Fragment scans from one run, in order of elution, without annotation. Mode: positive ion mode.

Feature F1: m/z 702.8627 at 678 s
Large (above 20% of base peak): 158.9635 226.9514 362.9279 430.9122 498.9084 566.8843 698.9826
Medium (5-20%): 190.1268 227.9501 228.9547 294.9392 431.9184 698.4826 699.4990

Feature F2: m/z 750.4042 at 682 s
Large (above 20% of base peak): 226.9531 709.3784 710.3842 711.3799 712.3834 746.8440
Medium (5-20%): 270.3172 320.8657 415.7738 430.9225 693.3499 694.3464 713.3940 747.8517

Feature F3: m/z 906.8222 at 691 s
Large (above 20% of base peak): 226.9515 362.9260 498.8983 634.8834 702.8658 770.8440
Medium (5-20%): 111.9743 158.9643 201.0129 294.9424 430.9109 566.8890 572.3091 838.8326

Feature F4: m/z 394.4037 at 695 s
Large (above 20% of base peak): 394.4034
Medium (5-20%): 98.0714 125.1402 130.1584 155.9929 158.9622 198.1865 212.1987 226.2286 226.9495 240.2338 282.2798 284.2894 382.2013

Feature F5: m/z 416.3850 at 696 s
Large (above 20% of base peak): 416.3873
Small (below 5%): 146.1142 226.9517 307.9128 321.1605 343.2123 344.3192 347.1868 350.1929 376.9341 378.1753 405.1637 414.2787 414.4286

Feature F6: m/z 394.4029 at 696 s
Large (above 20% of base peak): 394.4075
Medium (5-20%): 85.0483 130.1603 150.0296 158.9669 226.9504
Small (below 5%): 150.9915 156.9868 198.1789 228.9523 294.1653 322.9139 324.3325 357.1459

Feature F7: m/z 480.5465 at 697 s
Large (above 20% of base peak): 477.3862 480.5447
Medium (5-20%): 123.9415 190.9816 227.2003 228.2634 229.2334 255.2801 281.9066 343.7286 411.1175 436.4887 441.2243 478.4733

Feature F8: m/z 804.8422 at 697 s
Large (above 20% of base peak): 226.9518 362.9286 430.9129 498.9018 634.8721
Medium (5-20%): 146.1142 211.0403 430.3615 488.8147 493.1225 566.8896 574.5101 801.5896 802.9141

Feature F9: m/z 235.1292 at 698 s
Large (above 20% of base peak): 235.1310
Medium (5-20%): 78.0961 100.9019 107.9676 158.9649 174.1306 195.9856 210.9024 212.8971 213.0249 232.1396 233.0774
Small (below 5%): 233.1016

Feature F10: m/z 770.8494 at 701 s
Large (above 20% of base peak): 159.0072 227.0107 363.0186 431.0276 499.0354 567.0341 635.0472 703.0530
Medium (5-20%): 295.0186 365.0286 393.9810 635.1234 636.9855 702.7591

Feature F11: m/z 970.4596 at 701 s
Large (above 20% of base peak): 227.0100 363.0224 494.6898 692.3425 839.0569
Medium (5-20%): 431.0246 493.2624 567.0295 635.0375 662.3123 693.3563 694.3534 771.0543 967.9661

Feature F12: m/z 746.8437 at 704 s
Large (above 20% of base peak): 709.3822 710.3861 746.8460
Medium (5-20%): 200.9543 201.9529 226.9488 255.1557 270.3139 272.1996 430.9098 457.1267 693.3480 711.3786 744.9095

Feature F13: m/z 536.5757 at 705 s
Large (above 20% of base peak): 536.5765
Medium (5-20%): 200.9440 226.9507 284.2947 404.9255 494.5249 533.3428 533.8674 534.3359 534.5709 534.8510
Small (below 5%): 296.3392 378.3756 492.9931

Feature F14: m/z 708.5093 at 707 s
Large (above 20% of base peak): 439.2014 495.2676 496.2680 551.3299 607.3918 663.4550 664.4578 708.5154
Medium (5-20%): 226.9526 383.1357 497.2782 552.3329 553.3304 705.4761

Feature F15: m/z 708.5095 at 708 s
Large (above 20% of base peak): 439.2035 495.2658 496.2683 551.3278 663.4536 708.5107
Medium (5-20%): 226.9534 383.1334 497.2684 552.3325 607.3936 608.3940 664.4589 665.4612

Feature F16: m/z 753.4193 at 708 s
Large (above 20% of base peak): 685.4368 686.4396 709.3795 710.3813 711.3795
Medium (5-20%): 226.9510 265.9572 687.4464 712.3837 713.3825 726.4726 750.4995 751.5124 753.4182

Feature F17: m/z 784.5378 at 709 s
Large (above 20% of base peak): 122.0970 123.0918 124.0888 226.9500 495.2668 685.4359 686.4424
Medium (5-20%): 118.1206 318.9348 362.9224 379.9139 430.9095 449.7788 551.3162

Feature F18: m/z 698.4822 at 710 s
Large (above 20% of base peak): 158.9636 226.9519 430.9137 566.8848 698.4793
Medium (5-20%): 294.9387 362.9269 363.0722 403.3447 430.8130 498.9007 634.8658 663.4271 695.5136

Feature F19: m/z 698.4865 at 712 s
Large (above 20% of base peak): 158.9647 226.9503 362.9238 430.9102 566.8876 698.4792
Medium (5-20%): 311.2952 363.6908 469.3955 575.0125 614.8901 634.8677 669.4571 696.4432

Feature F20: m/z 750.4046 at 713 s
Large (above 20% of base peak): 226.9537 685.4351 686.4492 709.3816 710.3816 711.3807 712.3778
Medium (5-20%): 158.9670 362.9285 710.5150 713.3821 726.1385 746.8406 747.8479

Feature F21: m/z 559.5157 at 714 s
Large (above 20% of base peak): 559.5146
Medium (5-20%): 135.0037 193.0818 226.9472 286.9128 326.8683 400.9507 420.8834 422.7601 446.9585 481.3657 526.3250 557.4771 557.5699

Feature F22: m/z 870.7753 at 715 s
Large (above 20% of base peak): 226.9514 362.9239
Medium (5-20%): 158.9624 265.9629 430.9154 498.8884 498.9477 566.8871 634.8800 702.8599 794.7714 867.5647 867.6408 868.7542

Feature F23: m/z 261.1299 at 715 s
Large (above 20% of base peak): 261.1292
Medium (5-20%): 112.0852 149.0675 152.9039 178.9839 180.9863 191.0713 228.8728 256.8358 259.0256 259.1147 259.3132
Small (below 5%): 259.1466 259.2812

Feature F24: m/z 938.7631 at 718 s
Large (above 20% of base peak): 226.9505 430.9120 634.8731 702.8586
Medium (5-20%): 158.9643 227.9606 242.9174 277.1341 277.1760 311.9332 342.8867 362.9242 405.3464 567.2715

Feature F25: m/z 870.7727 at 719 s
Large (above 20% of base peak): 226.9518 362.9244 430.9121 566.8875
Medium (5-20%): 158.9625 214.1149 292.7155 294.9390 336.9360 498.9008 549.2225 702.9188 839.3171 868.5733

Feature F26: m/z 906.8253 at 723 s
Large (above 20% of base peak): 226.9509 362.9297 430.9114 770.8497
Medium (5-20%): 158.9627 227.9559 498.9033 561.8658 566.8862 634.8730 636.8783 702.8585 772.8510 838.8304

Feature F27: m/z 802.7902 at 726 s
Large (above 20% of base peak): 146.1190 158.9624 226.9520 363.9238 430.9179
Medium (5-20%): 136.1114 244.9603 362.9280 432.9272 498.8990 566.8950 598.8469 634.8744 800.6189

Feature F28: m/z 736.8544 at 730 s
Large (above 20% of base peak): 226.9521 362.9258 430.9140 566.8891
Medium (5-20%): 146.1233 228.9502 284.9139 294.7037 294.9382 463.2002 498.8965 526.8375 634.8677 734.5342

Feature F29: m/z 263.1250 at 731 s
Large (above 20% of base peak): 261.1323 263.1229
Medium (5-20%): 183.8329 215.0272 229.8485 233.1588 242.8684 252.8672

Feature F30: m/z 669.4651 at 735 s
Large (above 20% of base peak): 226.9516 362.9276 430.9094 669.4650
Medium (5-20%): 158.9618 294.9379 311.3023 483.7230 492.5953 498.8946 566.8881 630.3705 634.8959 666.3994

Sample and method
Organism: Cyanobacteria
MS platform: maXis
Preparation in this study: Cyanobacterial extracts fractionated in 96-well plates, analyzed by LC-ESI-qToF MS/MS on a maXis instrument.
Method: LC-ESI-qToF MS/MS, maXis
Title: Cyanobacteria
